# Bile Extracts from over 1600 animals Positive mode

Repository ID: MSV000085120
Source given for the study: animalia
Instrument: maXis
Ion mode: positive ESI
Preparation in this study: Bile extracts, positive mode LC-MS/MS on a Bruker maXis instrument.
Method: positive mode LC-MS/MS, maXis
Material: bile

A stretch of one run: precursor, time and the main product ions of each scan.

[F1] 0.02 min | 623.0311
pk 623.031 998
pk 558.018 338
pk 541.013 123
pk 540.006 1000
pk 477.986 386
pk 475.994 274
pk 457.981 86
pk 455.986 218
pk 415.969 150
pk 413.980 157
pk 395.965 58
pk 393.970 250
pk 353.955 57
pk 351.956 68
pk 331.952 160
pk 329.957 66
pk 289.947 87
pk 125.995 62

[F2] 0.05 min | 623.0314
pk 623.032 961
pk 558.018 340
pk 541.007 92
pk 540.005 1000
pk 478.988 52
pk 477.990 403
pk 475.993 218
pk 457.979 77
pk 455.987 182
pk 415.970 127
pk 413.974 134
pk 393.971 305
pk 353.952 49
pk 351.960 80
pk 331.954 129
pk 291.937 52
pk 289.946 58
pk 125.991 51

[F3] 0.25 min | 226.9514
pk 210.088 180
pk 198.088 72
pk 192.076 56
pk 186.018 53
pk 181.105 108
pk 169.986 95
pk 165.090 67
pk 164.086 152
pk 164.059 61
pk 157.082 74
pk 156.076 828
pk 156.033 50
pk 136.082 49
pk 122.073 220
pk 114.063 55
pk 111.074 135
pk 110.073 1000
pk 95.064 61

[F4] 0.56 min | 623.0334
pk 623.034 947
pk 558.018 388
pk 541.011 119
pk 540.005 1000
pk 477.990 411
pk 475.996 266
pk 457.985 88
pk 455.987 219
pk 415.972 169
pk 413.974 169
pk 393.970 282
pk 391.973 65
pk 351.960 89
pk 333.948 73
pk 331.948 136
pk 329.957 55
pk 291.941 55
pk 289.942 70

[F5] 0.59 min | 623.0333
pk 623.032 1000
pk 558.016 377
pk 541.014 131
pk 540.005 964
pk 477.989 424
pk 475.994 301
pk 455.985 179
pk 415.972 166
pk 413.979 154
pk 393.969 287
pk 353.958 69
pk 351.956 136
pk 333.950 64
pk 331.951 106
pk 291.938 66
pk 289.946 80
pk 269.939 67
pk 125.992 64

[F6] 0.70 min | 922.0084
pk 922.014 1000
pk 657.884 51
pk 528.084 50
pk 492.146 51
pk 298.071 56
pk 249.069 55
pk 192.071 48
pk 183.953 51

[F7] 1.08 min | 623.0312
pk 623.034 782
pk 558.019 359
pk 541.010 114
pk 540.008 1000
pk 478.989 58
pk 477.990 392
pk 475.993 256
pk 455.989 175
pk 415.976 134
pk 413.977 160
pk 393.969 269
pk 352.946 60
pk 351.957 104
pk 333.950 64
pk 331.952 143
pk 289.943 83
pk 287.951 66
pk 245.938 53

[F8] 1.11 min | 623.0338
pk 623.031 890
pk 558.018 347
pk 541.006 132
pk 540.005 1000
pk 478.991 58
pk 477.991 379
pk 475.991 268
pk 457.981 78
pk 455.988 243
pk 415.974 147
pk 413.974 189
pk 393.971 243
pk 353.954 64
pk 351.960 108
pk 331.951 154
pk 329.959 58
pk 289.945 65
pk 204.973 57

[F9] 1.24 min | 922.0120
pk 678.010 1000
pk 549.010 831
pk 301.129 807
pk 217.086 880

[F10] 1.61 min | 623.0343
pk 623.033 931
pk 559.023 55
pk 558.021 343
pk 541.009 126
pk 540.007 1000
pk 477.992 385
pk 475.997 256
pk 457.981 88
pk 455.989 216
pk 415.971 192
pk 413.977 126
pk 393.971 325
pk 353.953 60
pk 351.960 94
pk 331.949 116
pk 329.965 52
pk 289.940 108
pk 287.951 60

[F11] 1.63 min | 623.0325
pk 623.031 929
pk 558.015 380
pk 541.010 116
pk 540.007 1000
pk 477.990 443
pk 475.993 271
pk 457.986 66
pk 455.985 198
pk 415.970 160
pk 413.976 154
pk 393.972 257
pk 391.976 68
pk 353.957 73
pk 351.962 105
pk 333.953 68
pk 331.951 139
pk 289.944 93
pk 287.946 57

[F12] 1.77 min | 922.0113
pk 922.012 1000
pk 677.996 86

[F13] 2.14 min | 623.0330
pk 623.032 888
pk 559.017 54
pk 558.019 299
pk 541.008 127
pk 540.007 1000
pk 478.981 59
pk 477.989 411
pk 475.994 238
pk 457.983 73
pk 455.989 210
pk 415.973 122
pk 413.973 156
pk 393.971 253
pk 351.960 89
pk 331.953 125
pk 311.948 55
pk 289.944 93
pk 287.945 59

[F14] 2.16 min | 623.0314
pk 623.032 883
pk 558.016 321
pk 541.012 153
pk 540.005 1000
pk 478.989 56
pk 477.988 411
pk 475.995 295
pk 457.977 67
pk 455.988 205
pk 415.970 148
pk 413.977 165
pk 393.971 222
pk 373.966 62
pk 351.959 120
pk 331.954 139
pk 289.946 78
pk 287.948 62
pk 269.937 55

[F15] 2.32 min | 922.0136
pk 922.015 1000
pk 301.145 69

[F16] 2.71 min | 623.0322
pk 623.032 884
pk 558.019 330
pk 541.007 117
pk 540.006 1000
pk 478.985 79
pk 477.989 418
pk 475.996 241
pk 457.980 67
pk 455.982 229
pk 415.973 170
pk 413.975 182
pk 395.968 79
pk 393.969 265
pk 353.955 57
pk 351.962 91
pk 331.950 163
pk 329.957 70
pk 289.944 82

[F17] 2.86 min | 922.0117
pk 922.014 1000
pk 817.420 51
pk 790.005 80
pk 677.974 83
pk 644.009 64
pk 400.181 60
pk 301.138 134
pk 301.073 173
pk 233.094 48
pk 201.123 74
pk 134.051 56
pk 114.076 49

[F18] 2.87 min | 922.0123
pk 922.019 1000
pk 920.442 44
pk 824.032 43
pk 659.767 39
pk 645.124 40
pk 645.011 52
pk 591.338 39
pk 589.175 42
pk 549.230 44
pk 394.186 47
pk 357.197 39
pk 355.189 47
pk 302.076 40
pk 301.075 138
pk 255.138 40
pk 242.155 58
pk 175.103 46
pk 138.055 56

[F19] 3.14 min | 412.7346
pk 397.221 141
pk 315.167 218
pk 298.147 475
pk 280.143 219
pk 234.138 183
pk 227.116 1000
pk 216.097 389
pk 215.135 142
pk 214.120 380
pk 209.105 472
pk 198.089 150
pk 192.079 139
pk 187.145 375
pk 186.125 310
pk 181.104 189
pk 142.122 255
pk 129.102 147
pk 110.072 574

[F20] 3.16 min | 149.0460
pk 134.053 623
pk 133.017 1000
pk 107.075 588

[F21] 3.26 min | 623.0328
pk 623.033 902
pk 558.019 344
pk 541.004 93
pk 540.007 1000
pk 477.987 384
pk 475.995 233
pk 457.983 48
pk 455.987 182
pk 415.975 153
pk 413.977 157
pk 393.970 236
pk 353.952 54
pk 351.959 117
pk 333.948 61
pk 331.954 181
pk 329.962 52
pk 290.930 50
pk 289.943 67

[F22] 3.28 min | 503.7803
pk 402.240 82
pk 374.204 120
pk 356.189 92
pk 287.166 194
pk 275.142 65
pk 274.142 397
pk 269.161 68
pk 262.163 122
pk 261.159 405
pk 234.166 185
pk 233.167 1000
pk 228.099 79
pk 219.153 116
pk 187.117 85
pk 186.124 811
pk 185.088 83
pk 129.102 461
pk 120.082 484

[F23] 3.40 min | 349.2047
pk 303.200 97
pk 253.137 117
pk 226.156 97
pk 204.136 193
pk 199.093 93
pk 197.132 86
pk 186.123 117
pk 182.064 119
pk 175.124 97
pk 171.096 236
pk 169.134 109
pk 169.116 98
pk 169.090 111
pk 145.081 97
pk 144.082 1000
pk 130.085 131
pk 129.103 560
pk 110.071 140

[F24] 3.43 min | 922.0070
pk 922.010 1000
pk 789.921 45
pk 694.710 52
pk 677.990 65
pk 650.228 47
pk 641.190 49
pk 611.712 47
pk 607.302 45
pk 440.242 56
pk 407.266 45
pk 328.176 50
pk 326.156 49
pk 317.147 47
pk 287.135 44
pk 171.069 53
pk 156.076 59
pk 152.057 63
pk 136.060 44

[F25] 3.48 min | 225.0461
pk 225.043 1000
pk 210.988 48
pk 209.020 72
pk 207.031 160
pk 95.043 48

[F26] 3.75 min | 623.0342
pk 623.032 863
pk 558.017 319
pk 541.010 119
pk 540.007 1000
pk 477.989 400
pk 475.994 217
pk 457.981 65
pk 455.987 180
pk 415.970 140
pk 413.972 158
pk 393.969 251
pk 391.972 47
pk 353.954 50
pk 351.960 91
pk 331.954 118
pk 291.938 62
pk 289.941 83
pk 287.947 47

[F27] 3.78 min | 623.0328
pk 623.033 980
pk 559.015 48
pk 558.017 327
pk 541.010 140
pk 540.006 1000
pk 478.985 60
pk 477.989 416
pk 475.995 229
pk 457.975 52
pk 455.989 198
pk 415.972 161
pk 413.973 142
pk 393.970 262
pk 351.960 91
pk 333.949 47
pk 331.954 129
pk 289.944 83
pk 269.939 54

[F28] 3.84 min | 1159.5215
pk 580.261 27
pk 562.252 55
pk 500.304 59
pk 484.295 40
pk 483.296 112
pk 482.292 358
pk 466.284 89
pk 465.285 278
pk 464.281 1000

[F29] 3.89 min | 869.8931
pk 498.271 22
pk 496.270 31
pk 484.300 21
pk 483.287 46
pk 482.290 145
pk 478.259 21
pk 467.284 23
pk 466.285 96
pk 465.286 384
pk 464.281 1000
pk 464.185 42
pk 339.269 77
pk 126.023 26

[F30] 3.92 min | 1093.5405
pk 516.289 43
pk 515.286 158
pk 514.282 457
pk 498.279 97
pk 497.274 311
pk 496.272 1000
pk 483.297 44
pk 482.291 111
pk 480.275 46
pk 479.264 167
pk 478.260 464
pk 466.278 75
pk 465.286 221
pk 464.279 649
pk 461.250 62
pk 460.249 242
pk 353.249 64
pk 335.236 127

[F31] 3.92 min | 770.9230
pk 516.284 47
pk 515.285 154
pk 514.283 473
pk 499.273 22
pk 498.272 94
pk 497.275 305
pk 496.271 1000
pk 480.262 54
pk 479.265 172
pk 478.260 524
pk 462.257 29
pk 461.254 91
pk 460.250 294
pk 378.173 23
pk 371.257 30
pk 353.248 92
pk 336.238 60
pk 335.236 205

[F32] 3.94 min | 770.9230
pk 516.285 47
pk 515.284 155
pk 514.282 508
pk 498.274 88
pk 497.276 298
pk 496.271 1000
pk 480.261 66
pk 479.265 177
pk 478.261 568
pk 462.260 45
pk 461.255 76
pk 460.251 299
pk 378.173 21
pk 371.257 39
pk 353.246 84
pk 336.240 53
pk 335.236 213
pk 317.224 21

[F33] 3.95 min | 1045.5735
pk 537.267 142
pk 536.262 543
pk 533.300 113
pk 532.294 297
pk 516.284 69
pk 515.289 179
pk 514.283 697
pk 498.277 108
pk 497.277 286
pk 496.272 854
pk 480.267 141
pk 479.267 347
pk 478.262 1000
pk 462.259 104
pk 461.253 117
pk 460.252 285
pk 335.234 108
pk 255.209 177

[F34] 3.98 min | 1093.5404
pk 516.297 173
pk 514.287 51
pk 500.299 63
pk 499.289 139
pk 498.291 473
pk 498.223 60
pk 496.272 45
pk 482.275 104
pk 481.281 257
pk 480.278 778
pk 479.269 63
pk 478.266 117
pk 464.279 178
pk 463.268 241
pk 462.266 1000
pk 460.252 63
pk 338.261 44
pk 337.251 121

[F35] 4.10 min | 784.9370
pk 540.282 100
pk 539.283 331
pk 538.280 1000
pk 521.279 72
pk 520.270 189
pk 516.296 103
pk 502.259 112
pk 499.287 61
pk 498.288 215
pk 484.246 55
pk 482.272 39
pk 481.281 108
pk 480.277 389
pk 464.270 72
pk 463.269 293
pk 462.266 880
pk 413.263 64
pk 337.252 137

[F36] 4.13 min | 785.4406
pk 540.282 114
pk 539.285 325
pk 538.280 1000
pk 521.277 83
pk 520.269 251
pk 516.295 60
pk 502.260 110
pk 499.289 48
pk 498.289 196
pk 481.281 117
pk 480.277 389
pk 464.265 88
pk 463.271 276
pk 462.265 886
pk 413.264 95
pk 395.253 51
pk 338.253 51
pk 337.251 182

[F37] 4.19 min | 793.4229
pk 560.260 83
pk 554.250 79
pk 539.277 90
pk 538.279 370
pk 520.270 100
pk 516.298 61
pk 501.211 40
pk 500.218 137
pk 499.290 41
pk 498.287 192
pk 481.267 112
pk 480.276 405
pk 464.275 91
pk 463.271 272
pk 462.265 1000
pk 338.253 64
pk 337.252 190
pk 208.055 40

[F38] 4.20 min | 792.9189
pk 560.254 84
pk 554.237 71
pk 539.279 116
pk 538.276 352
pk 520.255 99
pk 518.226 71
pk 516.293 104
pk 500.210 125
pk 498.286 220
pk 482.277 56
pk 481.278 133
pk 480.277 403
pk 464.264 142
pk 463.272 322
pk 462.266 1000
pk 338.256 68
pk 337.251 169
pk 319.241 56

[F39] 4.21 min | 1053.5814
pk 1053.568 181
pk 1051.530 83
pk 1033.601 58
pk 1032.611 100
pk 1031.595 110
pk 540.286 100
pk 539.287 304
pk 538.280 1000
pk 520.266 100
pk 517.302 83
pk 516.292 230
pk 499.290 128
pk 498.288 381
pk 481.279 100
pk 480.278 438
pk 464.265 66
pk 463.268 157
pk 462.266 463

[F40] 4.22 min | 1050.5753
pk 1033.590 100
pk 1033.537 93
pk 1032.597 132
pk 1031.596 272
pk 539.281 225
pk 538.281 1000
pk 533.326 78
pk 520.264 91
pk 517.304 144
pk 516.300 446
pk 499.284 207
pk 498.287 661
pk 482.274 92
pk 481.281 234
pk 480.276 604
pk 464.272 84
pk 463.271 212
pk 462.266 646

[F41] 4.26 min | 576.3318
pk 480.274 69
pk 464.279 117
pk 463.271 249
pk 462.267 1000
pk 462.159 62
pk 338.257 157
pk 337.253 547
pk 320.248 63
pk 319.241 290
pk 309.262 56
pk 227.177 81
pk 227.146 144
pk 213.163 111
pk 209.137 81
pk 208.063 175
pk 199.150 94
pk 159.115 60
pk 126.022 130

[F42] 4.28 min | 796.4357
pk 561.267 77
pk 560.267 148
pk 554.245 78
pk 539.283 192
pk 538.280 801
pk 521.276 81
pk 520.273 184
pk 516.303 80
pk 500.212 164
pk 498.284 181
pk 481.275 105
pk 480.279 342
pk 464.270 128
pk 463.271 372
pk 462.267 1000
pk 462.175 76
pk 338.261 77
pk 337.253 184

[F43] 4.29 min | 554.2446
pk 554.244 1000
pk 538.254 15
pk 538.211 13
pk 537.237 39
pk 537.173 13
pk 536.231 118
pk 520.213 8
pk 518.231 39
pk 502.261 14
pk 501.222 9
pk 500.205 19
pk 496.282 8
pk 462.280 12
pk 395.270 19
pk 227.190 8
pk 227.145 12
pk 200.154 8
pk 148.006 13

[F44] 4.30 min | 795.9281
pk 561.265 71
pk 560.261 261
pk 554.242 120
pk 540.285 156
pk 539.280 290
pk 538.281 964
pk 521.280 99
pk 520.271 194
pk 502.254 114
pk 500.222 147
pk 498.288 198
pk 481.277 148
pk 480.274 402
pk 464.267 108
pk 463.265 288
pk 462.266 1000
pk 413.258 81
pk 337.252 170

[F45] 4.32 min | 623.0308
pk 623.032 1000
pk 558.018 333
pk 541.009 132
pk 540.005 983
pk 478.984 54
pk 477.989 405
pk 475.993 233
pk 457.984 72
pk 455.985 212
pk 415.975 154
pk 413.978 168
pk 393.970 227
pk 353.955 51
pk 351.959 85
pk 331.952 119
pk 291.938 50
pk 289.944 73
pk 287.947 57

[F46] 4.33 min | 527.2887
pk 521.268 106
pk 520.265 229
pk 503.255 107
pk 502.263 462
pk 486.249 87
pk 485.250 139
pk 484.247 396
pk 480.278 128
pk 463.267 345
pk 462.269 1000
pk 413.270 218
pk 395.262 196
pk 338.254 162
pk 337.251 504
pk 319.244 179
pk 227.144 106
pk 208.065 96
pk 148.004 615

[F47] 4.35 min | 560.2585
pk 560.263 1000
pk 558.238 55
pk 558.140 22
pk 557.258 23
pk 557.205 20
pk 555.243 19
pk 554.260 53
pk 524.243 39
pk 522.233 26
pk 516.181 25
pk 506.226 34
pk 464.280 22
pk 395.257 19
pk 337.249 25
pk 244.174 16
pk 244.018 16
pk 242.006 30
pk 199.151 22

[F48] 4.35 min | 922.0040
pk 922.012 180
pk 516.299 31
pk 499.293 52
pk 498.290 126
pk 482.281 28
pk 481.280 66
pk 480.279 363
pk 464.279 58
pk 463.270 223
pk 462.265 1000
pk 462.172 48
pk 338.253 27
pk 337.251 206
pk 319.238 36
pk 208.068 22

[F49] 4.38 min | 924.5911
pk 923.018 105
pk 922.012 326
pk 520.274 53
pk 516.314 42
pk 499.292 37
pk 498.288 169
pk 482.277 43
pk 481.282 101
pk 481.212 28
pk 480.273 300
pk 464.271 148
pk 463.270 303
pk 462.265 1000
pk 338.251 84
pk 337.251 171
pk 319.238 28
pk 208.064 51
pk 126.017 41

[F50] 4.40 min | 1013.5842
pk 538.295 34
pk 520.278 93
pk 516.298 53
pk 500.286 94
pk 499.291 295
pk 498.286 1000
pk 482.282 60
pk 481.281 218
pk 480.277 738
pk 464.264 80
pk 463.272 195
pk 462.269 633
pk 460.287 27
pk 373.272 55
pk 355.256 99
pk 338.250 43
pk 337.252 121
pk 309.257 65

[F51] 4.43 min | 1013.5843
pk 521.273 50
pk 520.275 186
pk 516.294 50
pk 500.293 106
pk 499.291 371
pk 498.286 1000
pk 482.284 62
pk 481.279 274
pk 480.277 680
pk 480.188 57
pk 464.266 68
pk 463.269 195
pk 462.261 523
pk 373.273 46
pk 355.263 158
pk 338.253 35
pk 337.254 125
pk 309.256 45

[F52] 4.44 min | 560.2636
pk 560.257 1000
pk 558.241 61
pk 554.235 48
pk 520.244 36
pk 502.267 38
pk 498.296 46
pk 480.274 29
pk 462.258 31
pk 338.256 33
pk 337.239 26
pk 337.208 26
pk 309.260 61
pk 215.180 40
pk 213.167 25
pk 203.175 36
pk 187.141 24
pk 147.998 27
pk 110.066 44

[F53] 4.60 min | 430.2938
pk 430.289 1000
pk 428.299 77
pk 428.239 78
pk 397.305 53
pk 395.289 63
pk 346.223 65
pk 341.243 67
pk 319.241 56
pk 299.208 64
pk 245.108 52
pk 222.023 52
pk 211.119 58
pk 209.124 57
pk 175.139 63
pk 173.090 57
pk 171.116 53
pk 171.081 62
pk 144.103 81

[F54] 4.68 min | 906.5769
pk 501.307 23
pk 500.304 99
pk 483.298 39
pk 482.291 142
pk 466.283 74
pk 465.286 296
pk 464.282 1000
pk 339.267 55

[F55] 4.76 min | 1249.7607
pk 1002.598 49
pk 1001.619 132
pk 1000.606 318
pk 999.604 445
pk 999.452 39
pk 502.305 123
pk 501.306 329
pk 500.303 1000
pk 484.298 47
pk 483.295 130
pk 482.293 396
pk 466.272 34
pk 465.288 170
pk 464.280 494
pk 464.204 22

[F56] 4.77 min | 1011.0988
pk 1000.603 77
pk 999.611 137
pk 524.286 99
pk 523.285 273
pk 522.285 934
pk 516.286 55
pk 504.278 105
pk 502.307 77
pk 501.305 221
pk 500.303 916
pk 498.289 153
pk 483.293 155
pk 482.294 438
pk 480.277 146
pk 466.282 62
pk 465.284 256
pk 464.281 1000
pk 462.270 142

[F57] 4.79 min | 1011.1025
pk 1000.590 64
pk 999.615 95
pk 524.277 79
pk 523.286 288
pk 522.286 945
pk 516.299 90
pk 504.278 85
pk 502.313 78
pk 501.307 226
pk 500.305 869
pk 498.287 187
pk 483.291 116
pk 482.289 521
pk 480.279 144
pk 466.287 73
pk 465.288 259
pk 464.281 1000
pk 462.269 206

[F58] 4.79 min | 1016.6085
pk 999.592 80
pk 523.295 104
pk 522.286 718
pk 516.302 155
pk 504.276 86
pk 501.309 242
pk 500.303 879
pk 499.301 103
pk 498.285 333
pk 483.295 145
pk 482.294 517
pk 481.279 106
pk 480.276 259
pk 466.297 76
pk 465.287 373
pk 464.283 1000
pk 463.270 88
pk 462.268 328

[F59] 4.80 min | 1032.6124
pk 952.641 25
pk 544.267 62
pk 538.276 23
pk 523.283 43
pk 522.287 130
pk 504.282 30
pk 502.296 24
pk 501.310 68
pk 500.304 252
pk 483.293 77
pk 482.292 219
pk 466.279 106
pk 465.284 325
pk 464.283 1000
pk 462.267 21
pk 417.334 23
pk 339.271 36

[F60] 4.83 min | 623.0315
pk 623.031 781
pk 559.023 44
pk 558.017 290
pk 541.011 130
pk 540.006 1000
pk 477.987 404
pk 475.992 185
pk 457.979 64
pk 455.986 162
pk 415.973 121
pk 413.977 126
pk 393.970 221
pk 373.965 46
pk 353.955 47
pk 351.961 103
pk 331.953 131
pk 291.938 52
pk 289.942 67
